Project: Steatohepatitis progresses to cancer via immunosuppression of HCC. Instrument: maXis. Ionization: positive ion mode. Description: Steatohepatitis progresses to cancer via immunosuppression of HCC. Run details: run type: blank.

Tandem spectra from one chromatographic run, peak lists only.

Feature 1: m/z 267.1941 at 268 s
[115.0740,0.303];[140.0095,0.310];[155.0767,0.221];[157.1289,0.338];[159.0042,0.372];[167.0302,0.489];[190.0665,0.234];[192.0738,0.317];[195.0961,0.448];[200.1025,0.234];
[205.1480,0.241];[206.0934,0.227];[213.1528,0.221];[214.1664,0.255];[249.1333,0.248];[249.1818,0.503];[251.1493,0.262];[251.1681,0.248];[256.0622,0.221];[261.1078,0.221];
[265.1459,0.303];[267.1928,1.000]

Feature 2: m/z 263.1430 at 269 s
[85.0647,0.223];[123.8990,0.142];[123.9990,0.127];[159.0541,0.196];[168.9880,0.127];[185.0802,0.158];[187.0323,0.115];[190.8568,0.123];[192.0970,0.161];[200.0977,1.000];
[209.0874,0.131];[209.1042,0.223];[209.1610,0.138];[210.1052,0.150];[211.1347,0.123];[222.0945,0.135];[222.1417,0.146];[227.1597,0.204];[229.1739,0.177];[244.1123,0.123];
[246.1399,0.142];[263.1422,0.750]

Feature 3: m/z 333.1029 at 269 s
[134.0448,0.052];[137.0070,0.052];[149.0530,0.067];[149.1310,0.055];[155.0175,0.109];[171.0140,0.060];[172.0162,0.059];[193.0850,0.068];[204.9306,0.067];[224.1187,0.133];
[229.0367,0.074];[230.0430,0.326];[239.1120,0.060];[240.1126,0.056];[275.1378,0.053];[277.1398,0.057];[308.2127,0.231];[309.2132,0.101];[331.1767,0.094];[331.2122,0.131];
[331.2629,0.100];[333.1029,1.000]

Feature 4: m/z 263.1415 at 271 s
[81.0622,0.106];[95.0840,0.185];[117.0045,0.134];[124.0003,0.120];[145.0822,0.110];[149.0544,0.106];[153.0883,0.123];[158.0498,0.199];[183.0867,0.116];[191.0952,0.240];
[193.1019,0.106];[197.0280,0.178];[197.1583,0.158];[200.0983,1.000];[209.1025,0.312];[213.0155,0.110];[219.0168,0.103];[223.0929,0.110];[229.0901,0.113];[237.0842,0.253];
[246.1394,0.110];[255.0930,0.140]

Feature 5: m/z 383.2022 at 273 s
[95.0871,0.114];[107.0794,0.091];[151.0722,0.139];[164.1125,0.094];[168.9279,0.097];[195.0551,0.148];[215.0197,0.091];[221.1180,0.165];[223.0954,0.145];[235.1295,0.114];
[267.0664,0.094];[295.1521,0.094];[311.1397,0.156];[321.1624,0.102];[359.1826,0.094];[365.2076,0.105];[367.1885,0.088];[367.2333,0.111];[367.2697,0.102];[381.1866,0.278];
[381.2256,0.190];[383.2029,1.000]

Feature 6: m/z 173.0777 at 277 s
[84.9577,0.051];[88.0138,0.094];[108.0850,0.071];[131.0312,0.126];[131.9299,0.059];[132.0039,0.094];[137.1292,0.165];[148.9703,0.047];[149.0083,0.083];[149.0527,0.102];
[150.0104,0.098];[150.9669,0.094];[151.0839,0.102];[155.1453,0.122];[159.0887,0.118];[161.0968,0.083];[165.0384,0.083];[167.0116,0.134];[167.9733,0.122];[168.0219,0.118];
[169.9512,0.114];[173.0781,1.000]

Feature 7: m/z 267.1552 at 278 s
[79.0557,0.287];[111.1174,0.251];[123.0763,0.135];[124.0446,0.139];[125.0190,0.152];[138.1015,0.135];[144.9790,0.152];[151.1151,0.144];[206.1224,0.247];[213.1608,0.206];
[233.0878,0.166];[238.9583,0.135];[243.1103,0.211];[249.1434,0.197];[249.1890,0.305];[250.1842,0.220];[251.1921,0.148];[263.0796,0.161];[265.1256,0.170];[265.1728,0.148];
[265.2543,0.135];[267.1585,1.000]

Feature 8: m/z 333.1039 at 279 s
[127.0742,0.052];[163.0729,0.044];[177.0323,0.047];[179.0952,0.069];[182.0038,0.047];[183.0307,0.086];[197.0862,0.047];[212.1457,0.046];[216.1117,0.043];[223.0441,0.049];
[230.0453,0.479];[231.0518,0.075];[233.2803,0.051];[239.1013,0.057];[257.0676,0.052];[299.1169,0.047];[300.0444,0.075];[308.2143,0.057];[310.8511,0.049];[323.1360,0.044];
[331.1854,0.100];[333.1043,1.000]

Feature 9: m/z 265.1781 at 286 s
[125.0960,0.118];[127.1063,0.134];[141.1241,0.130];[149.9746,0.105];[173.0459,0.092];[175.1315,0.118];[175.9828,0.088];[181.1195,0.113];[188.0461,0.134];[190.9736,0.134];
[195.1001,0.118];[201.1661,0.130];[207.1694,0.097];[213.9834,0.168];[229.1978,0.118];[239.0437,0.101];[242.1370,0.172];[247.0628,0.101];[247.1676,0.109];[250.9488,0.088];
[252.1345,0.235];[265.1751,1.000]

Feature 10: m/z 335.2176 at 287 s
[81.0702,0.092];[99.0782,0.047];[105.0688,0.048];[139.1127,0.055];[147.1226,0.080];[169.0840,0.048];[171.1364,0.047];[177.1577,0.051];[178.0563,0.047];[185.1130,0.048];
[201.0919,0.064];[230.0505,0.094];[259.8450,0.056];[279.1091,0.067];[287.1075,0.053];[289.1345,0.056];[299.2111,0.050];[309.6907,0.059];[312.0682,0.056];[333.0986,0.090];
[333.2008,0.296];[335.2203,1.000]

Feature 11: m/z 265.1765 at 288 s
[82.0370,0.058];[118.0837,0.060];[123.0395,0.054];[135.0055,0.058];[136.0466,0.089];[165.0032,0.063];[167.0564,0.056];[168.9521,0.051];[173.0071,0.054];[179.0513,0.051];
[179.1134,0.056];[183.0194,0.058];[189.0878,0.051];[192.0682,0.074];[202.0950,0.069];[209.0996,0.065];[237.1569,0.083];[239.0849,0.060];[240.9399,0.058];[243.0892,0.058];
[247.1679,0.121];[265.1752,1.000]

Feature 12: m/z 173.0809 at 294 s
[81.0662,0.042];[99.0797,0.053];[121.0072,0.095];[130.0634,0.072];[130.9629,0.055];[131.9295,0.109];[131.9921,0.053];[150.0119,0.112];[154.1292,0.084];[155.1024,0.036];
[155.1417,0.124];[161.0651,0.061];[167.0077,0.061];[171.0486,0.084];[173.0773,1.000]

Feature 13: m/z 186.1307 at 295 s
[98.9746,0.250];[107.0464,0.129];[109.1009,0.107];[117.9818,0.096];[121.0412,0.103];[133.0967,0.118];[134.9962,0.107];[138.0244,0.136];[140.0370,0.132];[145.1034,0.162];
[150.0624,0.129];[151.9940,0.096];[159.0047,0.180];[163.0088,0.276];[163.1147,1.000];[165.0869,0.118];[167.1002,0.206];[171.0290,0.129];[177.0166,0.147];[179.1410,0.129];
[181.1246,0.500];[186.1300,0.401]

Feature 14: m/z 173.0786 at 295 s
[90.9009,0.114];[95.0835,0.169];[131.0852,0.084];[133.0752,0.114];[139.0126,0.072];[149.9395,0.160];[149.9710,0.131];[150.0166,0.219];[150.9780,0.181];[151.0685,0.135];
[157.0405,0.131];[157.1262,0.156];[158.9992,0.131];[168.0946,0.135];[173.0780,1.000]

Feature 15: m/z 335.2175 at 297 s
[81.0700,0.084];[111.0819,0.038];[134.9971,0.033];[136.0481,0.034];[153.0869,0.036];[159.0298,0.034];[167.0694,0.036];[167.1408,0.037];[171.1399,0.035];[181.0480,0.047];
[189.0989,0.038];[196.1208,0.036];[223.0659,0.034];[223.2479,0.036];[245.1002,0.049];[313.1619,0.045];[319.2298,0.039];[333.1047,0.037];[333.1583,0.036];[333.2025,0.238];
[333.2800,0.052];[335.2185,1.000]

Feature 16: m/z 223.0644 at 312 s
[83.0869,0.076];[85.0648,0.076];[97.0266,0.071];[119.0489,0.117];[121.0835,0.130];[121.0994,0.057];[139.0071,0.076];[145.0656,0.068];[155.0659,0.073];[155.9761,0.098];
[161.0901,0.062];[162.9321,0.079];[163.0319,0.065];[187.0914,0.073];[194.9039,0.057];[199.0693,0.065];[202.0090,0.057];[205.1626,0.052];[206.0780,0.065];[209.0095,0.117];
[217.0722,0.079];[223.0628,1.000]

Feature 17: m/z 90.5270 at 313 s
[78.9300,0.075];[79.0188,0.452];[87.0047,0.122];[88.0234,1.000];[89.0133,0.108]

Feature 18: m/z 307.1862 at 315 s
[85.0670,0.184];[95.0846,0.141];[113.0582,0.160];[119.0875,0.252];[145.0182,0.141];[152.9864,0.170];[157.0555,0.155];[169.0818,0.151];[217.0845,0.194];[228.9733,0.146];
[237.0803,0.155];[250.1472,0.155];[267.0587,0.189];[271.2042,0.141];[280.0102,0.141];[280.1349,0.151];[285.0693,0.689];[291.1953,0.233];[296.1136,0.180];[303.0841,0.665];
[305.1711,0.587];[307.1865,1.000]

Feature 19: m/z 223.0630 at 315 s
[85.0641,0.011];[101.8821,0.011];[104.0296,0.012];[119.0488,0.015];[121.0632,0.013];[150.0600,0.011];[158.0614,0.012];[161.0069,0.012];[165.0715,0.013];[180.9745,0.019];
[189.0189,0.019];[191.0005,0.061];[193.9943,0.012];[196.9733,0.034];[197.0098,0.016];[207.0315,0.108];[208.0303,0.016];[209.0121,0.083];[209.1155,0.013];[210.0115,0.044];
[216.1099,0.012];[223.0627,1.000]

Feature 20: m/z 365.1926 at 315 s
[77.0052,0.281];[97.0680,0.118];[125.0180,0.131];[149.1286,0.172];[171.1021,0.136];[173.0199,0.131];[187.0282,0.186];[201.1081,0.136];[215.1275,0.118];[235.1018,0.208];
[239.0937,0.285];[247.9753,0.163];[251.0858,0.457];[251.1268,0.122];[265.0575,0.199];[287.1002,0.163];[325.0234,0.217];[331.0312,0.136];[335.1703,0.167];[347.1888,0.208];
[363.1734,0.498];[365.1872,1.000]

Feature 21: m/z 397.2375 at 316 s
[113.0905,0.077];[114.0646,0.062];[189.9880,0.068];[199.0892,0.059];[269.1106,0.062];[271.0991,0.057];[275.0455,0.057];[279.0194,0.115];[281.1028,0.059];[289.1281,0.059];
[297.2153,0.057];[313.1277,0.070];[322.2065,0.062];[326.9479,0.090];[346.1578,0.059];[357.1677,0.070];[359.2217,0.066];[363.2159,0.066];[379.3130,0.209];[395.1228,0.112];
[395.2180,1.000];[397.2353,0.881]

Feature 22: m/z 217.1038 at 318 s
[133.1007,0.095];[141.1385,0.108];[144.0665,0.089];[150.0133,0.089];[163.9682,0.073];[164.0799,0.108];[171.1263,0.079];[176.0187,0.063];[176.9504,0.070];[176.9941,0.101];
[184.0957,0.108];[186.9527,0.063];[187.0648,0.085];[189.0368,0.079];[194.9873,0.120];[196.0766,0.111];[200.1670,0.063];[202.1309,0.133];[206.1031,0.070];[207.0982,0.070];
[208.1213,0.136];[217.1024,1.000]

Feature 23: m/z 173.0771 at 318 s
[97.9895,0.117];[124.0600,0.104];[127.9675,0.091];[128.1350,0.091];[131.0888,0.109];[132.0038,0.074];[143.9961,0.104];[144.0999,0.087];[149.0100,0.122];[149.9407,0.139];
[150.0120,0.143];[150.9762,0.152];[151.0168,0.148];[151.9737,0.078];[157.1102,0.087];[167.9486,0.083];[173.0776,1.000]

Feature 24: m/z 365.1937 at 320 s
[95.0843,0.127];[119.0864,0.197];[127.0568,0.131];[133.1003,0.188];[145.1048,0.175];[206.1013,0.135];[229.0305,0.157];[239.0846,0.240];[251.0764,0.183];[252.0944,0.188];
[262.1205,0.153];[262.1529,0.148];[264.0067,0.127];[265.0968,0.175];[279.1156,0.201];[289.0143,0.148];[337.1965,0.188];[347.1955,0.162];[348.1679,0.188];[349.1588,0.205];
[363.1724,0.135];[365.1895,1.000]

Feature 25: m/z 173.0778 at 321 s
[98.1050,0.070];[131.9981,0.080];[145.8963,0.074];[148.9767,0.067];[149.9413,0.070];[149.9681,0.077];[150.0148,0.237];[151.0219,0.103];[151.0489,0.099];[157.0283,0.087];
[160.0767,0.160];[167.9661,0.099];[173.0766,1.000]

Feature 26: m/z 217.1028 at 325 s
[139.1108,0.105];[147.1168,0.124];[157.1593,0.087];[158.0084,0.087];[162.0425,0.120];[162.0606,0.095];[163.1434,0.087];[169.0842,0.120];[169.9442,0.095];[174.9426,0.087];
[181.1225,0.091];[181.1602,0.204];[185.0727,0.138];[195.0129,0.076];[195.0953,0.080];[199.1462,0.076];[202.1349,0.131];[204.1211,0.156];[205.1079,0.087];[212.9548,0.207];
[213.9688,0.084];[217.1039,1.000]

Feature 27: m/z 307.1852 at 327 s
[81.0333,0.085];[99.0811,0.088];[113.0627,0.085];[129.9978,0.116];[142.0912,0.085];[151.0748,0.098];[155.1479,0.101];[163.1163,0.085];[186.9876,0.088];[187.0247,0.079];
[191.1465,0.125];[195.1404,0.107];[207.1026,0.122];[215.0517,0.088];[227.1430,0.104];[265.1353,0.146];[285.0678,0.223];[288.1626,0.076];[291.1893,0.110];[305.1673,0.454];
[305.2190,0.076];[307.1838,1.000]

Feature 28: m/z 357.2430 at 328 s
[81.0674,0.208];[95.0198,0.158];[111.0779,0.215];[132.0549,0.123];[135.0852,0.119];[151.0720,0.119];[151.1457,0.115];[175.0808,0.135];[183.0849,0.158];[195.1771,0.127];
[221.1106,0.127];[227.1450,0.154];[245.1576,0.219];[247.0383,0.231];[277.1345,0.119];[321.2264,0.289];[337.2176,0.281];[339.2353,1.000];[340.2433,0.138];[341.2010,0.196];
[355.2399,0.535];[357.2430,0.785]

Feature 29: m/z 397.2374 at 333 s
[114.0966,0.059];[125.9776,0.057];[130.9790,0.055];[158.0638,0.059];[173.0734,0.051];[219.0662,0.065];[225.1451,0.057];[263.0741,0.061];[266.0990,0.066];[275.1541,0.065];
[278.9542,0.051];[312.1972,0.061];[325.1575,0.057];[328.9677,0.070];[371.1635,0.051];[379.2297,0.102];[379.3122,0.078];[380.3159,0.078];[381.2692,0.055];[395.1281,0.051];
[395.2216,0.719];[397.2373,1.000]

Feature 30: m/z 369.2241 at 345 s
[105.0661,0.146];[137.0420,0.177];[151.0684,0.168];[193.1225,0.159];[195.1019,0.243];[198.0807,0.142];[206.1187,0.146];[215.0594,0.155];[221.1579,0.296];[237.1077,0.142];
[272.9750,0.164];[275.2127,0.168];[277.1335,0.159];[277.2176,0.142];[282.1689,0.155];[305.1532,0.177];[309.1105,0.150];[311.0959,0.164];[327.1394,0.177];[349.2120,0.181];
[367.2076,1.000];[369.2219,0.832]

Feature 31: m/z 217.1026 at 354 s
[81.0711,0.077];[130.0416,0.071];[131.0048,0.071];[131.0346,0.068];[134.0770,0.071];[139.1449,0.068];[150.9737,0.080];[151.9407,0.096];[154.9728,0.103];[158.0097,0.084];
[163.1479,0.106];[171.9474,0.074];[181.0995,0.080];[181.1184,0.087];[185.1033,0.135];[187.0161,0.087];[190.9887,0.093];[193.0909,0.154];[198.1822,0.071];[199.1323,0.077];
[199.1661,0.215];[217.1003,1.000]

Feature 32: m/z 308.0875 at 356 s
[119.0832,0.345];[125.0199,0.200];[125.0564,0.195];[135.1145,0.235];[136.0885,0.150];[163.0699,0.165];[179.1131,0.195];[234.2008,0.210];[234.9850,0.155];[243.9930,0.155];
[260.0956,0.165];[263.2253,0.165];[264.2477,0.195];[285.0724,1.000];[286.0769,0.260];[291.1952,0.215];[292.2023,0.170];[293.2079,0.335];[303.0847,0.445];[306.1743,0.210];
[306.2534,0.155];[308.0902,0.310]

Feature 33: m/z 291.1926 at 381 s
[99.0948,0.089];[109.1010,0.061];[125.0632,0.082];[129.0900,0.061];[130.9998,0.061];[133.0923,0.077];[134.0453,0.080];[149.0955,0.054];[151.0709,0.098];[180.9094,0.094];
[197.0706,0.066];[219.0495,0.061];[257.0025,0.080];[258.1136,0.075];[263.1506,0.066];[265.2716,0.063];[266.9436,0.063];[270.7956,0.066];[275.1977,0.190];[281.0927,0.059];
[289.1781,0.056];[291.1915,1.000]

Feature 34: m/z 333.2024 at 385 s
[79.0547,0.023];[80.9470,0.027];[91.0561,0.029];[116.9830,0.023];[117.0429,0.025];[121.1036,0.030];[131.0330,0.026];[141.0578,0.023];[144.0921,0.023];[166.0539,0.034];
[169.1571,0.023];[185.1323,0.038];[188.0889,0.023];[197.0795,0.025];[219.1740,0.025];[225.1770,0.025];[231.0641,0.024];[289.2089,0.025];[292.1156,0.025];[293.1411,0.029];
[297.2363,0.025];[333.2026,1.000]

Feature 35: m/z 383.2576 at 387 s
[95.0159,0.039];[95.0880,0.041];[97.0623,0.050];[122.0336,0.041];[155.1115,0.050];[159.0358,0.041];[167.1459,0.033];[213.0262,0.060];[246.9880,0.051];[251.1922,0.038];
[259.1249,0.042];[265.0892,0.038];[287.7249,0.050];[307.6917,0.054];[308.8308,0.041];[317.1267,0.038];[334.7466,0.033];[352.1618,0.039];[359.1807,0.068];[361.1567,0.036];
[381.2448,0.389];[383.2537,1.000]

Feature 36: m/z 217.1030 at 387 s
[95.0153,0.078];[98.1057,0.122];[116.0048,0.094];[121.1062,0.060];[133.9291,0.081];[135.0090,0.068];[151.0881,0.060];[159.0034,0.081];[163.1427,0.096];[164.9871,0.068];
[172.0768,0.060];[174.0957,0.088];[177.0537,0.070];[181.1555,0.075];[193.0872,0.120];[194.9821,0.062];[195.1172,0.083];[196.8419,0.099];[199.1795,0.070];[210.9807,0.127];
[213.0491,0.062];[217.1014,1.000]

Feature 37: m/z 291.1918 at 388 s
[79.0568,0.075];[91.0574,0.106];[95.0857,0.084];[127.1154,0.079];[137.1335,0.061];[146.9632,0.095];[151.0748,0.127];[153.0235,0.079];[165.0932,0.079];[169.1249,0.072];
[176.9455,0.077];[179.1492,0.091];[212.2114,0.061];[217.1561,0.061];[235.1749,0.070];[243.1268,0.070];[248.1064,0.066];[251.0461,0.061];[251.2056,0.086];[271.9255,0.063];
[275.1936,0.063];[291.1896,1.000]

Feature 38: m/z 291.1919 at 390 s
[95.0177,0.059];[137.0031,0.042];[150.0623,0.054];[151.0768,0.069];[171.0081,0.058];[178.0610,0.072];[193.1922,0.054];[207.1770,0.043];[221.0383,0.051];[234.8262,0.066];
[251.1707,0.040];[253.1216,0.059];[254.0963,0.064];[254.8813,0.050];[258.0590,0.043];[260.8529,0.106];[269.0013,0.040];[275.1610,0.042];[289.1326,0.045];[289.1795,0.056];
[289.2159,0.051];[291.1902,1.000]

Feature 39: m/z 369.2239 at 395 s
[86.0424,0.055];[93.0287,0.051];[130.9949,0.060];[153.0550,0.051];[154.0626,0.062];[161.1931,0.069];[165.0576,0.060];[184.9837,0.063];[210.0011,0.057];[211.0924,0.074];
[239.1755,0.070];[268.1657,0.072];[268.2630,1.000];[269.2632,0.081];[276.9786,0.053];[280.2289,0.055];[293.2163,0.158];[311.1991,0.057];[323.2213,0.063];[360.2726,0.055];
[367.2040,0.206];[367.3729,0.055]

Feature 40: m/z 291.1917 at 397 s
[83.0903,0.063];[108.0528,0.047];[111.0743,0.076];[141.1150,0.055];[151.0731,0.074];[170.9171,0.066];[173.1055,0.063];[177.0942,0.057];[191.9247,0.080];[192.9077,0.061];
[199.1042,0.068];[210.0796,0.063];[219.1338,0.049];[232.1664,0.066];[239.1588,0.057];[249.1795,0.046];[250.0785,0.070];[254.9785,0.078];[268.0104,0.068];[280.1388,0.066];
[284.9673,0.066];[291.1896,1.000]

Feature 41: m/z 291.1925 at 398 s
[109.1038,0.045];[111.0771,0.024];[140.9818,0.032];[153.0016,0.030];[164.0872,0.048];[174.9934,0.042];[180.0740,0.026];[182.0356,0.041];[183.0670,0.041];[199.1463,0.051];
[201.0025,0.030];[218.8722,0.038];[235.0478,0.047];[236.0921,0.038];[236.1729,0.038];[244.1435,0.026];[247.2091,0.063];[254.9931,0.021];[261.1010,0.030];[285.0117,0.050];
[287.1561,0.030];[291.1911,1.000]

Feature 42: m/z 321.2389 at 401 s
[87.0456,0.013];[97.0668,0.016];[99.0462,0.017];[107.0850,0.011];[113.0612,0.011];[121.0681,0.012];[165.0848,0.015];[178.1128,0.013];[204.0174,0.017];[214.1046,0.018];
[220.9888,0.012];[239.2413,0.012];[275.2519,0.013];[280.9554,0.012];[283.2591,0.012];[287.1956,0.014];[289.1321,0.013];[318.0208,0.012];[319.1629,0.016];[319.2231,0.264];
[319.2988,0.031];[321.2388,1.000]

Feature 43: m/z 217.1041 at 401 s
[95.0682,0.058];[128.9000,0.080];[133.9209,0.061];[150.0716,0.122];[156.9402,0.061];[163.0849,0.072];[165.0692,0.085];[166.0906,0.111];[171.1070,0.085];[175.0777,0.064];
[177.0286,0.064];[181.1232,0.066];[184.0904,0.082];[185.1033,0.146];[192.9204,0.069];[193.1303,0.088];[194.1117,0.072];[195.1166,0.080];[203.0609,0.090];[207.1111,0.101];
[211.0551,0.064];[217.1047,1.000]

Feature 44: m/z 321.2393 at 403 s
[79.0540,0.012];[95.0845,0.013];[125.1291,0.012];[141.0851,0.017];[163.0724,0.012];[207.1352,0.020];[218.1048,0.017];[245.9207,0.017];[258.8857,0.013];[259.0241,0.015];
[261.1662,0.014];[266.2152,0.015];[272.9927,0.016];[279.1522,0.014];[285.1852,0.014];[297.1434,0.016];[297.2293,0.014];[303.0809,0.015];[313.2722,0.015];[319.2218,0.334];
[319.2695,0.012];[321.2391,1.000]

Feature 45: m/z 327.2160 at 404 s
[77.0042,0.213];[81.0304,0.222];[99.0437,0.227];[117.0357,0.167];[119.0773,0.167];[127.1146,0.269];[140.8922,0.171];[151.0808,0.213];[195.0754,0.176];[206.0838,0.162];
[222.1040,0.181];[225.1450,0.162];[235.9156,0.176];[269.1364,0.199];[275.2001,0.231];[285.0709,0.231];[293.2120,1.000];[295.2279,0.301];[307.2118,0.167];[311.2310,0.181];
[325.2119,0.245];[325.2397,0.301]

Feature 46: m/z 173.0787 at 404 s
[98.1039,0.088];[131.9312,0.071];[132.0025,0.055];[135.1166,0.063];[141.9580,0.032];[144.0647,0.042];[149.1340,0.048];[150.0130,0.210];[151.9427,0.044];[153.9426,0.042];
[156.9867,0.050];[163.0953,0.076];[167.9526,0.069];[173.0786,1.000]

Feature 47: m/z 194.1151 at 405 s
[85.1017,0.112];[89.0627,0.087];[127.0084,0.052];[135.0436,0.329];[152.9505,0.059];[155.9825,0.070];[163.0430,0.094];[170.9688,0.080];[172.0780,0.094];[172.0980,0.091];
[189.0424,0.108];[194.1143,1.000]

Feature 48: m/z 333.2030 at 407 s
[94.0753,0.030];[95.0858,0.024];[109.1005,0.043];[111.1171,0.029];[132.9859,0.024];[133.9568,0.023];[143.9866,0.023];[149.0608,0.050];[151.0033,0.024];[151.0722,0.025];
[185.0100,0.024];[203.9980,0.029];[238.0969,0.022];[273.0914,0.024];[279.2308,0.035];[287.1412,0.024];[288.6942,0.024];[293.1594,0.031];[296.2253,0.043];[299.2230,0.024];
[331.1942,0.061];[333.2034,1.000]

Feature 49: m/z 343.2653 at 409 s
[77.0084,0.160];[81.0741,0.049];[95.0832,0.082];[107.0084,0.047];[109.1031,0.048];[119.0898,0.036];[139.0751,0.053];[159.0020,0.040];[163.0767,0.047];[211.1135,0.047];
[228.0492,0.041];[231.1405,0.042];[281.2473,0.059];[291.1955,0.045];[301.2204,0.055];[323.2488,0.068];[324.2452,0.041];[325.2569,1.000];[326.2600,0.266];[327.2693,0.088];
[341.2500,0.334];[343.2630,0.772]

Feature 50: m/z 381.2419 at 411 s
[101.0606,0.035];[161.0635,0.042];[196.0844,0.035];[198.0947,0.034];[199.1344,0.045];[208.9911,0.039];[219.0564,0.038];[220.1344,0.080];[251.1127,0.034];[275.0674,0.075];
[276.2344,0.050];[288.9788,0.034];[295.0595,0.035];[299.1211,0.037];[331.1944,0.037];[342.1611,0.038];[349.2818,0.045];[351.8221,0.037];[360.6807,0.043];[363.2333,0.058];
[379.2375,0.059];[381.2421,1.000]

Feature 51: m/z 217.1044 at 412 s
[130.9963,0.082];[133.9305,0.074];[153.9337,0.076];[161.0687,0.068];[164.0979,0.142];[165.1238,0.109];[170.0858,0.087];[172.0956,0.076];[174.9910,0.063];[175.0764,0.106];
[181.1064,0.063];[181.1463,0.060];[183.0186,0.060];[185.0968,0.063];[188.1276,0.084];[188.9888,0.065];[192.9053,0.076];[193.0990,0.074];[194.1057,0.112];[195.1069,0.082];
[198.1104,0.074];[217.1060,1.000]

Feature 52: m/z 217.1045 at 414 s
[80.9492,0.035];[112.9904,0.073];[117.9580,0.044];[128.9855,0.073];[129.0651,0.070];[133.9586,0.059];[143.0741,0.059];[148.0400,0.064];[160.0922,0.079];[165.1071,0.088];
[170.0902,0.064];[172.1403,0.046];[174.9582,0.121];[185.1136,0.083];[195.1115,0.123];[197.1040,0.075];[199.1716,0.092];[203.0456,0.042];[206.0102,0.053];[207.1249,0.068];
[213.0769,0.053];[217.1038,1.000]

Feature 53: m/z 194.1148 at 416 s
[89.0572,0.041];[95.0506,0.049];[112.9623,0.039];[123.0447,0.043];[131.0577,0.029];[133.8572,0.029];[135.0439,0.279];[135.1807,0.031];[137.1312,0.035];[139.1125,0.055];
[152.9505,0.102];[153.0196,0.070];[167.0686,0.053];[167.9134,0.031];[169.9557,0.055];[177.0943,0.094];[185.0433,0.086];[192.1204,0.066];[194.1154,1.000]

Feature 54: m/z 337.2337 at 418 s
[80.0231,0.061];[91.0575,0.051];[123.0467,0.055];[124.1235,0.061];[137.0565,0.099];[152.9250,0.073];[167.0742,0.063];[178.0893,0.052];[179.1065,0.066];[193.0862,0.085];
[193.1184,0.066];[248.1850,0.055];[249.1471,0.090];[266.9865,0.063];[276.2104,0.088];[289.0024,0.052];[315.2211,0.072];[319.2309,0.052];[325.0372,0.051];[335.2167,1.000];
[335.3059,0.054];[337.2328,0.903]

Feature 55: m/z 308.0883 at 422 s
[113.0595,0.046];[165.0784,0.033];[193.0793,0.048];[195.1037,0.051];[205.2009,0.034];[207.1299,0.032];[221.1171,0.053];[235.1678,0.052];[261.0375,0.033];[263.2436,0.037];
[267.0598,0.085];[281.2531,0.032];[285.0112,0.036];[285.0718,1.000];[286.0731,0.149];[293.1843,0.033];[293.2062,0.032];[303.0814,0.318];[304.0939,0.039];[305.0804,0.042];
[306.2463,0.041];[308.0885,0.126]

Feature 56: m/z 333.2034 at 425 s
[81.0714,0.074];[97.0971,0.064];[118.0875,0.068];[133.1048,0.177];[141.0166,0.068];[149.0596,0.081];[164.0545,0.070];[183.1750,0.077];[201.1766,0.083];[221.1105,0.098];
[229.0053,0.060];[229.1301,0.062];[238.2044,0.081];[249.9166,0.060];[263.2351,0.106];[275.1043,0.081];[279.2261,0.085];[296.2226,0.094];[311.1758,0.060];[315.1632,0.081];
[331.2690,0.081];[333.2036,1.000]

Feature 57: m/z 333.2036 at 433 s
[81.0709,0.112];[85.0341,0.048];[97.0623,0.060];[109.1019,0.051];[132.9889,0.044];[146.9983,0.045];[150.8199,0.043];[183.1719,0.059];[186.1092,0.078];[193.0968,0.053];
[206.9414,0.040];[214.1227,0.047];[217.1543,0.052];[235.1121,0.043];[270.9909,0.056];[279.2255,0.092];[287.2426,0.045];[320.2356,0.048];[323.2375,0.043];[329.8611,0.040];
[331.1949,0.124];[333.2024,1.000]

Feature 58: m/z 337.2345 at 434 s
[93.0307,0.087];[125.0195,0.061];[151.0701,0.089];[154.0513,0.052];[163.0995,0.056];[183.1006,0.057];[193.1143,0.069];[207.0996,0.054];[219.0383,0.054];[221.0913,0.064];
[221.1499,0.149];[230.0977,0.054];[235.1307,0.137];[237.1428,0.057];[247.1283,0.076];[249.1822,0.167];[263.1594,0.108];[314.8590,0.056];[333.1321,0.071];[335.2181,0.422];
[335.3095,0.123];[337.2358,1.000]

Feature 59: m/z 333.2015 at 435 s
[81.0677,0.053];[85.1016,0.092];[87.0441,0.084];[95.0160,0.053];[95.0769,0.066];[99.0817,0.081];[101.0602,0.090];[125.1008,0.099];[149.0950,0.055];[151.1096,0.051];
[162.0069,0.071];[199.1945,0.070];[205.0790,0.049];[239.1096,0.070];[242.1297,0.049];[261.1844,0.049];[263.0052,0.051];[279.2368,0.075];[294.0501,0.049];[303.8127,0.049];
[331.1877,0.103];[333.2028,1.000]

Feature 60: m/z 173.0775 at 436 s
[108.0345,0.090];[112.1183,0.070];[121.0101,0.062];[128.1127,0.057];[131.9320,0.116];[137.9668,0.054];[144.9327,0.075];[149.9411,0.049];[150.0130,0.134];[150.9700,0.054];
[151.0848,0.088];[154.9674,0.034];[162.0309,0.062];[169.9460,0.070];[171.0176,0.034];[173.0783,1.000]
